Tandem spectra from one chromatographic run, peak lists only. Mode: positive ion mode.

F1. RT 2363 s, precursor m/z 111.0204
# abundant (above 25% of base peak)
88.005; 97.010
# less abundant (5-25%)
106.015; 111.021
# low abundance (below 5%)
69.071; 78.995

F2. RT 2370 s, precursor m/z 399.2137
# abundant (above 25% of base peak)
296.294; 399.216
# less abundant (5-25%)
51.981; 55.055; 57.071; 71.086; 73.064; 219.065; 275.127; 309.980; 310.281; 393.291
# low abundance (below 5%)
52.955

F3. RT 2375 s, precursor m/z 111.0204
# abundant (above 25% of base peak)
88.005; 97.010
# less abundant (5-25%)
69.071; 78.995; 106.015; 111.021

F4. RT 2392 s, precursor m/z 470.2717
# abundant (above 25% of base peak)
162.037; 190.032
# less abundant (5-25%)
99.914; 117.058; 146.060; 408.099; 411.312; 470.265

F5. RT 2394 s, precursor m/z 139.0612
# abundant (above 25% of base peak)
69.046; 115.964; 116.972; 139.061
# less abundant (5-25%)
57.936; 111.067
# low abundance (below 5%)
98.962; 121.040; 121.051

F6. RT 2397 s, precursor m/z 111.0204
# abundant (above 25% of base peak)
88.005; 97.010
# less abundant (5-25%)
106.015; 111.021
# low abundance (below 5%)
69.071; 78.995

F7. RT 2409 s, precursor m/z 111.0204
# abundant (above 25% of base peak)
88.005; 97.010
# less abundant (5-25%)
106.015; 111.021
# low abundance (below 5%)
69.071; 78.995

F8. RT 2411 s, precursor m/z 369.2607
# abundant (above 25% of base peak)
324.325; 369.260
# less abundant (5-25%)
124.869
# low abundance (below 5%)
87.980

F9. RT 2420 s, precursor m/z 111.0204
# abundant (above 25% of base peak)
88.005; 97.010
# less abundant (5-25%)
106.015
# low abundance (below 5%)
78.995; 111.021

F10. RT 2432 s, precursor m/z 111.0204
# abundant (above 25% of base peak)
88.005; 97.010
# less abundant (5-25%)
106.015; 111.021
# low abundance (below 5%)
78.995

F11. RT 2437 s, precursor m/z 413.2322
# abundant (above 25% of base peak)
233.081; 242.094; 289.142; 301.108; 413.232
# less abundant (5-25%)
69.071; 92.012; 142.848; 188.983; 195.029; 262.305
# low abundance (below 5%)
51.936; 53.933; 159.931; 167.167

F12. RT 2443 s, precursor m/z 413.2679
# abundant (above 25% of base peak)
195.028; 233.080; 289.143
# less abundant (5-25%)
242.095; 287.127; 301.109
# low abundance (below 5%)
69.071; 188.983; 227.009; 345.207; 393.380

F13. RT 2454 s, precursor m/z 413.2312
# abundant (above 25% of base peak)
413.231
# less abundant (5-25%)
63.937; 86.947; 147.880; 180.812; 188.983; 233.081; 242.095; 301.108; 310.307; 329.172

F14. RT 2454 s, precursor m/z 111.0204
# abundant (above 25% of base peak)
88.005; 97.010
# less abundant (5-25%)
78.995; 106.015; 111.021
# low abundance (below 5%)
69.071

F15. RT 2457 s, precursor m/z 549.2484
# abundant (above 25% of base peak)
521.253; 549.248
# less abundant (5-25%)
61.027; 421.237; 433.202; 461.200; 493.258
# low abundance (below 5%)
57.926; 60.091; 103.050; 145.943; 275.967; 304.338; 305.735; 337.876; 420.229; 447.215

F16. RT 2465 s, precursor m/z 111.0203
# abundant (above 25% of base peak)
88.005; 97.010
# less abundant (5-25%)
106.015; 111.021
# low abundance (below 5%)
78.995

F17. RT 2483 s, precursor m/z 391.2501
# abundant (above 25% of base peak)
148.990; 149.023; 167.001
# less abundant (5-25%)
57.071; 71.086; 167.033
# low abundance (below 5%)
130.980

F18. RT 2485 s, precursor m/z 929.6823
# abundant (above 25% of base peak)
469.329; 483.344
# less abundant (5-25%)
92.010; 105.954; 285.252; 329.262; 681.870

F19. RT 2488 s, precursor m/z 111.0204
# abundant (above 25% of base peak)
88.005; 97.010
# less abundant (5-25%)
106.015; 111.021
# low abundance (below 5%)
69.071; 78.995

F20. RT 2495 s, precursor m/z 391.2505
# abundant (above 25% of base peak)
148.990; 149.023; 167.001
# less abundant (5-25%)
57.071; 71.086; 130.980; 167.034
# low abundance (below 5%)
85.065; 88.970

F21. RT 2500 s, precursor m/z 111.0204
# abundant (above 25% of base peak)
88.005; 97.010
# less abundant (5-25%)
106.015; 111.021
# low abundance (below 5%)
78.995

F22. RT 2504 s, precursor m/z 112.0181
# abundant (above 25% of base peak)
89.002; 98.008
# less abundant (5-25%)
97.010; 107.013
# low abundance (below 5%)
79.997; 88.005

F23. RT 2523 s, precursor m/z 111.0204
# abundant (above 25% of base peak)
88.005; 97.010
# less abundant (5-25%)
55.055; 69.071; 78.995; 106.015; 111.021

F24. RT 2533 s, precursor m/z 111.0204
# abundant (above 25% of base peak)
88.005; 97.010
# less abundant (5-25%)
69.071; 106.015; 111.021
# low abundance (below 5%)
55.055; 78.995

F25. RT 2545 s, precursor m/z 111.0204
# abundant (above 25% of base peak)
88.005; 97.010
# less abundant (5-25%)
106.015; 111.021
# low abundance (below 5%)
69.071; 78.995

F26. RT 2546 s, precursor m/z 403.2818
# abundant (above 25% of base peak)
171.138
# less abundant (5-25%)
57.071; 403.281
# low abundance (below 5%)
73.029

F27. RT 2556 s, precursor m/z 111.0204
# abundant (above 25% of base peak)
88.005; 97.010
# less abundant (5-25%)
78.995; 106.015; 111.021
# low abundance (below 5%)
69.071

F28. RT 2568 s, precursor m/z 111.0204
# abundant (above 25% of base peak)
88.005; 97.010
# less abundant (5-25%)
106.015; 111.021
# low abundance (below 5%)
78.995

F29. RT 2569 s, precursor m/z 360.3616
# abundant (above 25% of base peak)
91.055; 360.362
# less abundant (5-25%)
58.066; 268.299
# low abundance (below 5%)
196.974; 214.984; 219.991

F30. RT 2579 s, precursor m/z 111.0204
# abundant (above 25% of base peak)
88.005; 97.010
# less abundant (5-25%)
106.015; 111.021
# low abundance (below 5%)
78.995

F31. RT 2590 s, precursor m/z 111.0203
# abundant (above 25% of base peak)
88.005; 97.010
# less abundant (5-25%)
106.015; 111.021
# low abundance (below 5%)
69.071; 78.995

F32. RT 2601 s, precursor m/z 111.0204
# abundant (above 25% of base peak)
88.005; 97.010
# less abundant (5-25%)
106.015; 111.021
# low abundance (below 5%)
78.995

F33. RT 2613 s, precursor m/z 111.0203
# abundant (above 25% of base peak)
88.005; 97.010
# less abundant (5-25%)
78.995; 106.015; 111.021

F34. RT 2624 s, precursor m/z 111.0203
# abundant (above 25% of base peak)
88.005; 97.010
# less abundant (5-25%)
106.015; 111.021
# low abundance (below 5%)
78.995

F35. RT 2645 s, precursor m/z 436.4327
# abundant (above 25% of base peak)
57.071; 71.086; 77.042; 79.022; 85.102; 93.037; 95.016; 117.073; 357.354
# less abundant (5-25%)
61.011; 75.027; 91.058; 92.011; 103.058; 105.073; 135.083; 301.292; 436.432

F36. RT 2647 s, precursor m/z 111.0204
# abundant (above 25% of base peak)
88.005; 97.010
# less abundant (5-25%)
78.995; 106.015; 111.021

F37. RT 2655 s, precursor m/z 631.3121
# abundant (above 25% of base peak)
225.091; 631.314
# less abundant (5-25%)
83.011; 92.012; 165.088; 194.128; 240.117; 285.113; 367.192; 504.469
# low abundance (below 5%)
63.952

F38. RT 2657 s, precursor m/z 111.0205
# abundant (above 25% of base peak)
88.005; 97.010
# less abundant (5-25%)
78.995; 106.015; 111.021

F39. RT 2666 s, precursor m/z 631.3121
# abundant (above 25% of base peak)
631.312
# less abundant (5-25%)
83.011; 92.009; 92.014; 179.104; 194.128; 209.114; 225.092; 284.105; 285.113; 367.192
# low abundance (below 5%)
64.889; 80.879; 195.101; 302.805

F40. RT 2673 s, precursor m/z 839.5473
# abundant (above 25% of base peak)
839.546
# less abundant (5-25%)
64.094; 92.009; 92.014; 371.007; 540.127; 563.224; 681.907

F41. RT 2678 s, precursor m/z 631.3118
# abundant (above 25% of base peak)
225.091; 631.312
# less abundant (5-25%)
83.011; 179.104; 194.127; 243.103; 285.113; 339.158; 367.190
# low abundance (below 5%)
92.011; 193.918; 209.116; 284.102; 519.186

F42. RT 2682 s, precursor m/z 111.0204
# abundant (above 25% of base peak)
88.005; 97.010
# less abundant (5-25%)
106.015; 111.021
# low abundance (below 5%)
78.995

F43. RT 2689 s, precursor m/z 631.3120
# abundant (above 25% of base peak)
225.092; 631.312
# less abundant (5-25%)
83.011; 179.104; 194.128; 209.115; 240.116; 285.113
# low abundance (below 5%)
92.012; 94.928; 151.109; 165.089; 284.106; 339.160; 367.191; 391.058; 429.823; 519.186

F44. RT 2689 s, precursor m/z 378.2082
# abundant (above 25% of base peak)
335.166; 337.182; 355.193
# less abundant (5-25%)
333.151; 353.178
# low abundance (below 5%)
89.060; 90.949; 103.033; 111.871; 119.870; 134.989; 165.037; 179.794; 331.134

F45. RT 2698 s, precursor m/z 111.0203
# abundant (above 25% of base peak)
88.005; 97.010
# less abundant (5-25%)
78.995; 106.015; 111.021
# low abundance (below 5%)
69.071

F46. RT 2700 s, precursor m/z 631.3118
# abundant (above 25% of base peak)
225.092; 631.312
# less abundant (5-25%)
83.011; 179.104; 194.127; 209.116; 240.116; 285.112; 367.191
# low abundance (below 5%)
137.057; 151.074; 165.089; 172.988; 193.121; 225.112; 284.106; 339.161; 519.187

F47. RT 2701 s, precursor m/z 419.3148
# abundant (above 25% of base peak)
57.071; 71.086; 85.102; 149.023
# low abundance (below 5%)
53.003; 92.013; 113.096

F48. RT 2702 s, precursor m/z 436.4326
# abundant (above 25% of base peak)
57.071; 71.086; 85.102; 93.037; 95.016; 117.073; 357.354
# less abundant (5-25%)
69.071; 77.042; 79.022; 91.058; 92.011; 103.058; 131.089; 135.084; 301.293; 315.307; 436.433

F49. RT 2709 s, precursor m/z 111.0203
# abundant (above 25% of base peak)
88.005; 97.010
# less abundant (5-25%)
106.015; 111.021
# low abundance (below 5%)
78.995

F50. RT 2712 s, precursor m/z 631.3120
# abundant (above 25% of base peak)
631.312
# less abundant (5-25%)
83.011; 165.089; 179.104; 194.128; 209.115; 225.092; 285.113; 367.192
# low abundance (below 5%)
80.015; 92.011; 137.058; 151.073; 151.109; 193.120; 240.115; 339.161; 419.456

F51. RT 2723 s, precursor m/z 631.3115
# abundant (above 25% of base peak)
225.092; 631.312
# less abundant (5-25%)
83.011; 179.104; 194.127; 285.113; 367.191
# low abundance (below 5%)
92.010; 165.089; 209.115; 225.112; 240.116; 243.104; 284.104; 339.161; 396.231; 482.998; 519.188

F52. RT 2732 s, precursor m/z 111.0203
# abundant (above 25% of base peak)
88.005; 97.010
# less abundant (5-25%)
106.015
# low abundance (below 5%)
111.021

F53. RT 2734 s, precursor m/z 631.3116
# abundant (above 25% of base peak)
225.091; 631.312
# less abundant (5-25%)
83.011; 165.089; 179.104; 194.127; 209.115; 285.112
# low abundance (below 5%)
151.109; 240.115; 262.761; 339.159; 367.191; 396.234; 408.961; 447.082; 519.189; 582.537

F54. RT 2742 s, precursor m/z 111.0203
# abundant (above 25% of base peak)
88.005; 97.010; 106.015
# low abundance (below 5%)
111.021

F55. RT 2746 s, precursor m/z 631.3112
# abundant (above 25% of base peak)
225.091; 631.312
# less abundant (5-25%)
83.011; 179.104; 194.128; 209.115; 240.115; 285.113
# low abundance (below 5%)
58.012; 92.010; 131.969; 226.180; 414.459

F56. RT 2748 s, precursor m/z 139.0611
# abundant (above 25% of base peak)
57.936; 69.046; 115.964; 116.972; 139.061
# less abundant (5-25%)
111.067
# low abundance (below 5%)
112.051; 121.040

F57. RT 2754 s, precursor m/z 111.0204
# abundant (above 25% of base peak)
88.005; 97.010
# less abundant (5-25%)
106.015
# low abundance (below 5%)
111.021

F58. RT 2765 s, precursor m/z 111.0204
# abundant (above 25% of base peak)
88.005; 97.010
# less abundant (5-25%)
106.015
# low abundance (below 5%)
78.995; 111.021

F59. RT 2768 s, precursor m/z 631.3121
# abundant (above 25% of base peak)
631.311
# less abundant (5-25%)
83.011; 179.104; 194.128; 225.092; 285.113
# low abundance (below 5%)
83.026; 94.093; 102.076; 165.088; 192.999; 209.115; 240.115; 284.106; 367.190; 424.672

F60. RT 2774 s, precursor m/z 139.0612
# abundant (above 25% of base peak)
57.936; 69.046; 115.964; 116.972; 139.061
# less abundant (5-25%)
111.067
# low abundance (below 5%)
112.051; 121.040; 121.051

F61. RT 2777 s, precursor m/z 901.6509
# abundant (above 25% of base peak)
455.313; 469.328
# less abundant (5-25%)
236.165; 326.901; 361.006; 681.867; 745.597; 811.122

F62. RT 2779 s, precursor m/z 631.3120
# abundant (above 25% of base peak)
631.312
# less abundant (5-25%)
83.011; 179.104; 194.127; 225.092; 285.113; 367.194
# low abundance (below 5%)
70.961; 87.896; 90.943; 92.009; 137.058; 165.088; 209.114; 240.114; 512.696

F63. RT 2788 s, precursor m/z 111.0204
# abundant (above 25% of base peak)
88.005; 97.010
# less abundant (5-25%)
106.015
# low abundance (below 5%)
111.021

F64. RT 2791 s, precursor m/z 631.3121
# abundant (above 25% of base peak)
631.312
# less abundant (5-25%)
83.011; 92.013; 179.104; 194.128; 225.093; 367.191
# low abundance (below 5%)
126.045; 165.089; 240.115; 285.112

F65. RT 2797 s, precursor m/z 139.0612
# abundant (above 25% of base peak)
69.046; 115.964; 116.972; 139.061
# less abundant (5-25%)
57.936; 92.009; 92.014; 111.066
# low abundance (below 5%)
82.046; 112.051; 121.040; 121.051; 133.975

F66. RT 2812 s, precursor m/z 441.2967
# abundant (above 25% of base peak)
441.296
# less abundant (5-25%)
62.914; 65.975; 84.999; 92.010; 102.070; 115.065; 178.091; 327.942; 337.794

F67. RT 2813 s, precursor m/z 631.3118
# abundant (above 25% of base peak)
631.314
# less abundant (5-25%)
54.912; 83.011; 92.011; 159.055; 159.909; 179.105; 194.128; 225.092; 285.112; 308.897; 311.805; 380.792

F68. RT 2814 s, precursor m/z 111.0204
# abundant (above 25% of base peak)
88.005; 97.010
# less abundant (5-25%)
106.015; 111.021
# low abundance (below 5%)
78.995

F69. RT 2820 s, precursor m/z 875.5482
# abundant (above 25% of base peak)
429.210; 469.329
# less abundant (5-25%)
92.011; 317.085; 643.572; 681.808; 681.917
# low abundance (below 5%)
72.010; 96.135; 101.100; 110.067; 561.635

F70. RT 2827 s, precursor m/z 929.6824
# abundant (above 25% of base peak)
469.329; 483.345
# less abundant (5-25%)
418.659; 681.902

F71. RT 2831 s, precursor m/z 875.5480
# abundant (above 25% of base peak)
429.210; 469.328
# less abundant (5-25%)
317.085

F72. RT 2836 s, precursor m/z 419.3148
# abundant (above 25% of base peak)
57.071; 71.086; 85.102; 149.023
# less abundant (5-25%)
67.009; 92.011; 138.162; 206.131; 210.751; 271.900; 408.441

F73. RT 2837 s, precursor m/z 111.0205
# abundant (above 25% of base peak)
88.005; 97.010
# less abundant (5-25%)
106.015; 111.021

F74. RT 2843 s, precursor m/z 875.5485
# abundant (above 25% of base peak)
429.210; 469.328
# less abundant (5-25%)
317.085
# low abundance (below 5%)
551.014; 681.866; 740.088; 748.793

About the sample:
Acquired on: Q Exactive
Sample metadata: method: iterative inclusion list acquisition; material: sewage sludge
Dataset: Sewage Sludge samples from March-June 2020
